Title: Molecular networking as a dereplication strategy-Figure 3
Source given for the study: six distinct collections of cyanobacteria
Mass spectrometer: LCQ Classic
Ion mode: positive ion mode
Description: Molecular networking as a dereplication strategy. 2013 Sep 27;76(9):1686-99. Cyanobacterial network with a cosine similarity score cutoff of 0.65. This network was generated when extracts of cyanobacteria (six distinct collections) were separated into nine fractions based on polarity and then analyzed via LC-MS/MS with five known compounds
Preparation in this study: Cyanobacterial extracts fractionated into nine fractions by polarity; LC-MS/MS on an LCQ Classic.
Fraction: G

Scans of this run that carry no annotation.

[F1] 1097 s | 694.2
  240.4: 22
  258.7: 30
  286.0: 11
  304.6: 23
  326.4: 37
  344.8: 73
  358.2: 17
  390.9: 100
  412.0: 34
  416.8: 11
  430.9: 28
  435.4: 11
  458.9: 14
  476.8: 42
  488.1: 22
  562.9: 48
  610.9: 33
  613.1: 11
  630.4: 30
  648.8: 25
  662.2: 14
  675.2: 22

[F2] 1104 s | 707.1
  353.1: 42
  377.0: 100
  386.9: 10
  392.9: 27
  480.9: 19
  512.9: 12
  515.2: 15
  546.2: 8
  562.9: 15
  568.8: 9
  573.0: 10
  582.0: 14
  603.1: 11
  608.4: 8
  628.3: 13
  643.0: 18
  643.8: 13
  662.0: 11
  663.1: 8
  664.4: 16
  679.3: 11
  689.0: 28

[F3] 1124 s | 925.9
  264.8: 23
  295.0: 25
  406.9: 19
  420.7: 19
  442.8: 30
  451.0: 44
  451.8: 14
  482.6: 16
  500.9: 19
  609.9: 28
  613.2: 12
  648.4: 13
  649.2: 16
  656.9: 100
  721.7: 11
  847.4: 21
  856.0: 10
  861.6: 16
  862.8: 51
  876.0: 15
  888.5: 10
  924.0: 13

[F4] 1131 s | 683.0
  293.3: 5
  295.6: 8
  296.4: 3
  352.3: 4
  353.0: 100
  362.0: 4
  375.0: 14
  383.5: 3
  386.0: 5
  388.1: 4
  389.1: 4
  391.6: 3
  392.7: 23
  393.4: 15
  411.0: 4
  478.7: 4
  494.2: 4
  526.5: 4
  584.8: 13
  623.2: 4
  632.4: 3
  665.0: 10

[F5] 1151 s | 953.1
  294.8: 6
  444.1: 6
  465.0: 14
  483.0: 21
  483.8: 6
  494.1: 8
  523.1: 23
  541.0: 22
  671.0: 23
  672.1: 8
  689.0: 97
  690.0: 32
  729.0: 89
  730.0: 20
  740.0: 7
  747.1: 16
  816.2: 8
  895.0: 100
  896.1: 39
  906.4: 5
  935.5: 5
  953.1: 27

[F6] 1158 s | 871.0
  314.7: 36
  325.0: 34
  460.8: 25
  521.8: 59
  581.2: 45
  615.9: 33
  639.0: 24
  646.9: 28
  657.2: 49
  658.3: 35
  699.5: 41
  719.2: 38
  733.6: 27
  793.3: 43
  797.0: 40
  800.1: 27
  825.1: 36
  834.8: 67
  835.7: 29
  852.6: 100
  853.4: 40
  870.7: 83

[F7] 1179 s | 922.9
  264.9: 46
  265.8: 7
  434.7: 6
  453.1: 30
  493.0: 26
  511.0: 25
  560.9: 3
  641.1: 8
  658.4: 9
  659.0: 100
  660.1: 12
  669.1: 4
  677.0: 5
  699.0: 45
  700.0: 6
  717.2: 4
  719.5: 3
  789.9: 4
  796.9: 4
  865.0: 54
  866.1: 11
  921.2: 12

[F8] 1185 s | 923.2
  264.8: 59
  265.8: 16
  434.9: 5
  452.9: 24
  453.9: 3
  470.9: 10
  493.1: 25
  494.1: 3
  511.1: 28
  641.1: 5
  642.1: 3
  659.0: 100
  660.0: 22
  699.0: 70
  700.0: 24
  717.0: 3
  734.3: 3
  865.0: 60
  866.0: 16
  922.9: 33

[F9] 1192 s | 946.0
  264.9: 25
  412.6: 17
  470.8: 80
  528.7: 11
  618.8: 55
  676.9: 100
  734.8: 3
  824.8: 44
  882.9: 76

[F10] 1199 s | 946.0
  264.8: 32
  412.8: 20
  470.8: 76
  618.8: 57
  676.8: 100
  824.8: 38
  882.9: 94
  944.5: 7

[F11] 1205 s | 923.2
  264.9: 38
  435.0: 6
  452.9: 30
  453.9: 4
  470.9: 5
  492.9: 23
  494.0: 3
  510.9: 9
  641.1: 12
  659.0: 96
  660.1: 43
  691.2: 4
  699.0: 67
  700.0: 16
  716.9: 4
  718.1: 3
  790.0: 3
  865.0: 100
  866.1: 36
  923.2: 7

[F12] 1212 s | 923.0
  264.8: 35
  434.8: 6
  453.0: 21
  493.1: 14
  494.0: 6
  511.0: 19
  641.0: 13
  659.0: 100
  660.0: 17
  699.1: 34
  699.9: 12
  717.0: 16
  718.4: 11
  733.4: 4
  786.9: 9
  794.0: 9
  852.9: 4
  853.8: 4
  865.0: 47
  866.0: 27
  890.5: 6
  921.5: 7

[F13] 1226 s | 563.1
  319.8: 7
  321.1: 10
  321.9: 22
  336.1: 5
  345.7: 14
  346.8: 8
  363.9: 26
  369.0: 19
  370.0: 4
  382.2: 4
  383.0: 34
  384.0: 10
  448.9: 6
  462.9: 5
  463.9: 5
  473.0: 100
  474.1: 37
  531.1: 4
  534.2: 6
  544.2: 9
  545.1: 4
  563.2: 10

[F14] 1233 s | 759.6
  284.8: 31
  299.3: 22
  397.0: 22
  433.9: 19
  453.3: 42
  473.2: 30
  528.3: 25
  535.1: 59
  605.0: 100
  606.2: 27
  649.4: 22
  658.8: 55
  674.8: 22
  681.0: 41
  685.2: 27
  698.7: 64
  699.6: 41
  700.6: 25
  713.0: 43
  728.4: 32
  731.5: 62
  741.2: 64

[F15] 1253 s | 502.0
  434.0: 4
  452.2: 12
  466.1: 100
  484.0: 93

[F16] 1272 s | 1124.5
  779.2: 6
  879.2: 6
  881.2: 3
  992.3: 7
  1025.3: 6
  1062.4: 7
  1080.3: 100
  1096.4: 8
  1106.2: 15
  1124.3: 31

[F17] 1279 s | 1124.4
  779.1: 6
  879.2: 4
  881.3: 4
  981.0: 6
  992.2: 9
  1005.3: 3
  1025.3: 4
  1052.3: 3
  1062.2: 10
  1080.3: 100
  1096.4: 9
  1106.4: 10
  1124.3: 15

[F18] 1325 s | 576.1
  193.9: 7
  321.0: 4
  349.9: 3
  359.8: 19
  377.9: 20
  383.0: 60
  487.0: 100
  548.1: 11
  558.0: 4

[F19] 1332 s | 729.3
  247.8: 5
  269.9: 4
  274.0: 5
  301.8: 33
  313.5: 36
  314.5: 5
  342.3: 21
  355.9: 30
  379.3: 5
  382.0: 100
  421.5: 13
  422.3: 24
  515.1: 5
  524.2: 5
  557.2: 5
  559.1: 6
  575.2: 65
  651.2: 11
  669.2: 20
  697.3: 23
  711.2: 19
  729.1: 5

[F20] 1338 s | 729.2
  273.8: 8
  301.7: 22
  313.4: 36
  314.5: 14
  342.4: 29
  355.9: 12
  381.2: 14
  382.0: 100
  393.4: 5
  409.7: 6
  413.1: 5
  422.1: 19
  436.0: 12
  504.4: 10
  557.1: 7
  574.0: 7
  575.1: 95
  651.3: 8
  669.2: 34
  697.2: 47
  711.2: 23
  729.4: 18

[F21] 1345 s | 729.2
  270.3: 5
  301.8: 34
  313.4: 33
  314.5: 12
  335.0: 5
  342.3: 21
  351.8: 6
  369.7: 7
  381.2: 7
  382.0: 100
  392.9: 5
  396.3: 5
  421.8: 22
  563.0: 5
  575.1: 46
  637.1: 7
  651.3: 8
  654.4: 6
  669.3: 41
  697.2: 26
  711.2: 25
  729.1: 7

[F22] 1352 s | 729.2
  273.9: 8
  301.9: 20
  312.8: 19
  313.7: 31
  342.3: 18
  369.1: 8
  380.9: 13
  382.0: 100
  395.2: 9
  396.0: 9
  421.8: 38
  451.2: 7
  515.0: 10
  543.2: 15
  557.2: 10
  575.1: 90
  605.0: 10
  637.3: 13
  669.3: 65
  697.2: 28
  711.3: 43
  729.2: 12

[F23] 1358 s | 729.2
  301.9: 26
  313.6: 31
  314.7: 14
  316.4: 8
  327.2: 9
  342.5: 33
  354.9: 9
  355.9: 21
  368.9: 6
  376.3: 7
  381.3: 6
  382.0: 100
  395.8: 8
  421.9: 26
  543.0: 10
  557.1: 6
  575.1: 95
  651.2: 12
  669.3: 35
  697.2: 49
  711.3: 21
  729.3: 19

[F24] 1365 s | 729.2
  270.0: 4
  273.7: 8
  292.8: 3
  301.8: 15
  313.5: 24
  342.4: 34
  355.9: 8
  369.6: 10
  380.9: 4
  381.9: 100
  396.4: 4
  422.0: 21
  436.0: 3
  543.2: 7
  574.0: 5
  575.1: 39
  637.0: 8
  651.2: 12
  669.3: 17
  697.3: 19
  711.2: 15
  729.3: 7

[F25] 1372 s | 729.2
  247.9: 6
  301.8: 29
  313.5: 28
  342.3: 32
  355.9: 6
  381.1: 10
  382.0: 100
  383.0: 7
  395.7: 7
  409.3: 6
  421.9: 24
  422.9: 14
  515.1: 11
  557.3: 9
  574.2: 7
  575.1: 82
  637.1: 9
  668.6: 11
  669.3: 31
  697.1: 32
  699.1: 6
  711.0: 20

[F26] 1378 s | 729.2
  269.7: 5
  299.1: 5
  300.8: 4
  301.7: 24
  312.8: 7
  313.5: 17
  314.4: 10
  339.1: 5
  342.0: 13
  342.6: 14
  381.9: 100
  393.8: 9
  422.1: 23
  505.1: 4
  514.9: 5
  575.1: 63
  637.2: 14
  651.2: 7
  669.2: 29
  697.3: 15
  711.4: 6
  729.3: 5

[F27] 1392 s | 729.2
  301.9: 29
  313.5: 44
  314.6: 6
  327.3: 7
  329.9: 9
  341.8: 20
  342.5: 23
  353.6: 12
  356.0: 11
  368.9: 10
  381.1: 10
  381.9: 100
  415.3: 6
  422.0: 34
  557.0: 6
  559.2: 8
  575.1: 68
  651.2: 14
  669.2: 27
  697.2: 28
  711.3: 30
  729.2: 14

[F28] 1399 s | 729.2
  247.7: 5
  288.7: 5
  301.9: 20
  313.4: 19
  331.5: 6
  342.2: 27
  370.7: 7
  379.5: 5
  381.9: 100
  420.9: 6
  421.9: 15
  422.6: 10
  423.3: 8
  433.3: 7
  515.3: 6
  575.2: 48
  651.2: 8
  669.3: 23
  696.6: 7
  697.3: 10
  711.4: 31
  729.2: 6

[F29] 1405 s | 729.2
  273.7: 7
  301.8: 27
  313.6: 52
  341.3: 7
  342.2: 9
  370.3: 13
  381.9: 100
  421.4: 12
  422.3: 27
  447.0: 8
  515.4: 10
  543.0: 10
  559.1: 10
  575.1: 71
  633.1: 8
  651.2: 28
  669.2: 23
  685.0: 13
  697.2: 24
  699.0: 8
  700.0: 11
  711.3: 27

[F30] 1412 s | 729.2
  247.9: 9
  288.5: 11
  313.4: 38
  329.8: 15
  341.3: 16
  341.9: 12
  355.8: 18
  376.7: 9
  379.1: 25
  381.8: 72
  422.0: 39
  484.4: 9
  515.1: 11
  524.7: 9
  559.0: 12
  575.1: 100
  651.2: 31
  669.2: 56
  679.1: 9
  697.2: 36
  710.1: 11
  711.2: 76

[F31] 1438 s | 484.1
  256.0: 12
  434.0: 8
  452.0: 66
  465.5: 7
  466.1: 100

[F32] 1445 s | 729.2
  247.8: 5
  312.5: 7
  313.4: 33
  329.8: 10
  341.5: 4
  370.3: 4
  381.9: 33
  406.8: 9
  411.0: 6
  421.0: 6
  422.4: 11
  515.1: 11
  541.0: 5
  557.2: 8
  575.2: 100
  637.2: 9
  651.1: 12
  669.3: 68
  697.2: 35
  699.5: 4
  711.2: 39
  729.2: 15

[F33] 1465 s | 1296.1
  412.1: 9
  431.0: 17
  497.9: 97
  516.9: 100
  544.5: 12
  584.0: 13
  584.6: 11
  602.9: 15
  734.9: 39
  756.7: 24
  848.0: 30
  860.9: 11
  974.6: 5
  1072.0: 68
  1105.7: 24
  1127.4: 43
  1165.1: 10
  1250.7: 63
  1265.6: 11

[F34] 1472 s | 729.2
  301.8: 6
  312.9: 13
  313.7: 8
  329.9: 19
  342.5: 9
  362.2: 6
  381.9: 19
  423.3: 6
  447.1: 10
  461.1: 6
  515.2: 5
  543.2: 5
  557.0: 5
  573.7: 8
  575.1: 100
  637.2: 9
  651.3: 12
  669.2: 33
  671.1: 5
  697.2: 11
  711.2: 21
  729.2: 10

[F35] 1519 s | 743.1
  313.6: 28
  370.0: 60
  378.8: 9
  379.6: 11
  395.4: 7
  396.0: 100
  400.3: 7
  403.0: 6
  409.2: 7
  410.3: 43
  434.6: 18
  436.0: 71
  445.4: 9
  497.3: 11
  589.1: 56
  628.7: 6
  651.2: 9
  665.0: 10
  683.3: 35
  710.9: 9
  725.2: 14
  743.2: 34

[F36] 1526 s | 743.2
  313.4: 21
  337.0: 7
  370.0: 24
  378.9: 6
  395.2: 14
  396.0: 100
  410.2: 15
  415.9: 6
  421.2: 7
  427.5: 5
  433.5: 11
  435.7: 47
  436.4: 34
  462.1: 8
  529.0: 14
  588.4: 7
  589.1: 93
  594.9: 6
  651.2: 11
  683.3: 25
  725.3: 17
  743.1: 16

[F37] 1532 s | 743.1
  313.4: 23
  368.7: 7
  369.8: 12
  379.0: 6
  381.2: 8
  396.0: 91
  410.1: 6
  422.0: 7
  426.0: 4
  427.2: 10
  429.8: 7
  432.1: 6
  435.5: 19
  436.2: 33
  487.1: 5
  529.0: 5
  589.1: 100
  651.2: 11
  665.0: 6
  683.2: 26
  725.2: 12
  743.3: 9

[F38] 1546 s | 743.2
  313.6: 18
  370.0: 13
  379.0: 4
  381.0: 3
  396.0: 100
  405.1: 4
  409.2: 4
  410.3: 9
  421.5: 4
  427.0: 3
  435.2: 19
  436.3: 39
  557.1: 5
  571.2: 3
  589.2: 48
  651.3: 6
  665.2: 7
  683.2: 15
  710.0: 3
  711.1: 5
  725.2: 15
  743.3: 9

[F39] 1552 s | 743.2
  313.1: 14
  313.8: 17
  369.1: 7
  370.0: 18
  379.8: 5
  381.1: 5
  396.0: 100
  409.7: 8
  410.4: 5
  432.3: 7
  433.4: 9
  434.0: 7
  434.9: 18
  436.0: 50
  436.6: 13
  437.3: 5
  462.1: 5
  573.2: 5
  589.2: 21
  683.1: 4
  725.3: 5
  743.4: 6

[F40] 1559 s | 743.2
  313.5: 20
  370.0: 19
  379.0: 8
  396.0: 100
  404.8: 5
  405.7: 5
  409.3: 10
  410.4: 19
  411.6: 5
  434.2: 4
  435.8: 39
  436.5: 22
  442.2: 4
  571.2: 5
  589.1: 64
  651.3: 5
  665.2: 18
  683.2: 8
  711.2: 7
  713.0: 8
  725.2: 6
  743.2: 10

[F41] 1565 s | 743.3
  313.6: 11
  370.0: 12
  396.0: 26
  409.2: 4
  410.3: 10
  436.1: 15
  462.0: 4
  529.1: 7
  589.2: 100
  651.3: 18
  665.4: 4
  683.3: 21
  711.3: 6
  713.2: 7
  725.3: 12
  743.4: 25

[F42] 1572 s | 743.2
  313.2: 5
  370.1: 4
  396.0: 22
  409.9: 6
  435.1: 5
  436.1: 16
  436.8: 3
  529.0: 9
  588.0: 5
  589.2: 100
  651.3: 12
  665.2: 4
  683.3: 20
  711.2: 5
  713.0: 3
  725.2: 6
  743.4: 16

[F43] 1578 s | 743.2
  312.6: 5
  313.5: 26
  369.3: 5
  369.9: 7
  381.1: 5
  396.0: 100
  404.4: 5
  420.8: 5
  424.7: 4
  429.4: 4
  430.6: 4
  431.5: 4
  433.8: 9
  434.7: 7
  435.8: 34
  436.5: 24
  562.9: 5
  589.2: 44
  651.2: 9
  683.2: 16
  725.2: 5
  743.3: 8

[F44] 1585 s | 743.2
  312.6: 4
  313.5: 17
  370.0: 4
  380.6: 7
  395.9: 100
  405.6: 9
  410.1: 4
  420.9: 4
  433.6: 13
  435.2: 25
  436.0: 38
  436.7: 21
  529.1: 4
  557.2: 5
  589.1: 67
  651.3: 9
  665.2: 5
  683.3: 21
  711.2: 5
  713.2: 12
  725.2: 9
  743.1: 5

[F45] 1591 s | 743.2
  312.5: 10
  313.5: 47
  355.1: 5
  381.1: 11
  382.0: 6
  396.0: 100
  415.8: 5
  421.3: 8
  431.7: 6
  434.8: 10
  435.9: 62
  436.8: 5
  462.0: 9
  476.1: 11
  557.2: 5
  589.1: 73
  651.3: 22
  665.3: 13
  683.3: 11
  711.2: 15
  725.1: 15
  743.4: 5

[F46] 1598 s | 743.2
  313.5: 25
  370.0: 5
  396.0: 100
  397.0: 6
  404.5: 6
  405.2: 6
  413.0: 4
  421.1: 5
  432.9: 6
  434.9: 11
  435.9: 90
  436.8: 18
  461.9: 5
  497.1: 5
  556.8: 7
  589.1: 89
  651.2: 20
  683.1: 14
  711.3: 6
  713.0: 5
  725.3: 9
  743.3: 16

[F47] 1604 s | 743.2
  312.7: 5
  313.6: 39
  344.0: 5
  369.9: 13
  380.8: 5
  396.0: 87
  434.0: 10
  434.9: 5
  436.1: 80
  461.8: 7
  473.7: 7
  475.1: 7
  557.0: 8
  589.1: 100
  601.2: 5
  651.1: 36
  683.3: 16
  695.3: 6
  711.2: 10
  713.3: 9
  725.2: 13
  743.2: 12

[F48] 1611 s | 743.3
  313.5: 9
  353.7: 4
  368.8: 4
  370.1: 6
  396.0: 33
  410.0: 7
  411.1: 3
  436.1: 31
  462.1: 4
  476.2: 7
  497.3: 5
  511.1: 3
  557.2: 6
  571.2: 4
  589.1: 100
  651.1: 17
  665.3: 15
  683.3: 18
  711.4: 13
  713.2: 5
  725.2: 12
  743.4: 17

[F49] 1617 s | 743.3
  313.7: 13
  344.1: 15
  369.0: 5
  369.9: 4
  381.1: 5
  396.0: 42
  421.4: 4
  433.0: 4
  435.4: 7
  436.2: 24
  462.1: 5
  497.1: 6
  529.1: 6
  557.0: 6
  589.1: 100
  651.2: 14
  665.2: 16
  683.3: 11
  711.1: 9
  713.2: 5
  725.2: 12
  743.3: 17

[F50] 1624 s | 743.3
  313.5: 6
  343.9: 4
  369.0: 4
  396.0: 35
  404.8: 3
  421.0: 4
  433.7: 3
  434.9: 8
  436.1: 22
  462.0: 9
  573.2: 5
  589.2: 100
  651.1: 14
  665.2: 4
  683.3: 19
  711.2: 8
  713.4: 5
  725.2: 7
  743.3: 18

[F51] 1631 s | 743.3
  313.5: 5
  395.9: 12
  436.1: 7
  436.7: 4
  462.1: 11
  529.2: 5
  589.1: 100
  651.1: 21
  665.2: 3
  683.2: 21
  725.1: 8
  743.3: 10

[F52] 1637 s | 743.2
  288.9: 4
  313.3: 5
  369.9: 4
  396.1: 17
  436.1: 23
  437.2: 4
  461.9: 7
  497.1: 5
  557.2: 4
  589.1: 100
  651.2: 15
  665.3: 5
  683.3: 18
  725.1: 6
  743.3: 10

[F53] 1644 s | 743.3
  289.0: 4
  301.4: 4
  313.5: 11
  370.1: 7
  379.4: 5
  396.0: 29
  408.2: 4
  409.9: 5
  435.1: 4
  436.0: 42
  476.3: 4
  529.2: 4
  563.1: 4
  573.1: 4
  589.2: 100
  651.1: 19
  665.4: 4
  683.3: 20
  685.3: 4
  711.2: 7
  725.3: 9
  743.2: 18

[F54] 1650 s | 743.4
  313.5: 8
  370.1: 8
  379.3: 4
  396.0: 31
  404.8: 5
  433.4: 6
  434.7: 11
  435.3: 4
  436.2: 11
  462.1: 9
  470.3: 4
  497.1: 5
  572.9: 4
  588.5: 8
  589.2: 100
  622.1: 4
  651.2: 11
  665.3: 9
  683.3: 22
  711.2: 5
  725.1: 13
  743.3: 29

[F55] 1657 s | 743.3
  313.0: 4
  313.6: 5
  370.0: 7
  396.0: 7
  410.1: 6
  421.0: 9
  422.4: 4
  432.5: 3
  436.0: 13
  462.0: 8
  471.5: 4
  497.0: 9
  529.0: 10
  573.2: 4
  589.1: 100
  651.2: 25
  665.3: 7
  683.3: 18
  685.5: 4
  711.3: 4
  725.2: 12
  743.2: 19

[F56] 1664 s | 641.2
  209.1: 9
  215.0: 16
  284.2: 11
  320.8: 12
  370.4: 17
  373.2: 15
  377.2: 13
  411.0: 28
  419.1: 11
  424.8: 15
  434.5: 12
  458.6: 14
  470.8: 18
  489.0: 30
  495.0: 10
  504.8: 11
  507.1: 16
  563.2: 16
  581.2: 100
  585.0: 19
  623.2: 71
  641.3: 26

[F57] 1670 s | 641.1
  211.0: 12
  220.9: 13
  270.0: 14
  307.0: 17
  318.8: 15
  335.0: 9
  338.1: 11
  357.1: 8
  377.0: 26
  387.2: 10
  407.1: 21
  411.3: 22
  433.2: 10
  441.1: 10
  461.2: 9
  471.1: 21
  488.9: 14
  563.3: 36
  581.2: 100
  605.2: 38
  623.0: 17
  641.4: 12

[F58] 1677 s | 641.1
  188.7: 26
  205.2: 23
  223.4: 22
  263.2: 21
  272.9: 27
  321.0: 35
  325.2: 18
  328.9: 16
  359.0: 24
  390.0: 27
  400.8: 19
  419.4: 32
  420.5: 37
  428.7: 20
  432.9: 23
  523.2: 18
  535.2: 45
  555.2: 16
  581.2: 100
  584.9: 24
  623.3: 48
  641.3: 34

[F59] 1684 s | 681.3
  449.1: 4
  473.8: 5
  509.1: 22
  527.1: 67
  575.3: 4
  589.2: 20
  603.2: 43
  621.2: 20
  643.1: 7
  663.2: 100
  681.4: 5

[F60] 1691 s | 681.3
  263.1: 4
  391.2: 3
  391.9: 5
  435.1: 5
  449.1: 8
  467.1: 4
  469.3: 4
  487.8: 5
  509.1: 34
  527.1: 100
  571.1: 7
  575.2: 9
  589.2: 25
  603.2: 44
  613.9: 3
  620.9: 26
  623.3: 4
  641.6: 4
  642.8: 14
  663.2: 82
  681.2: 16
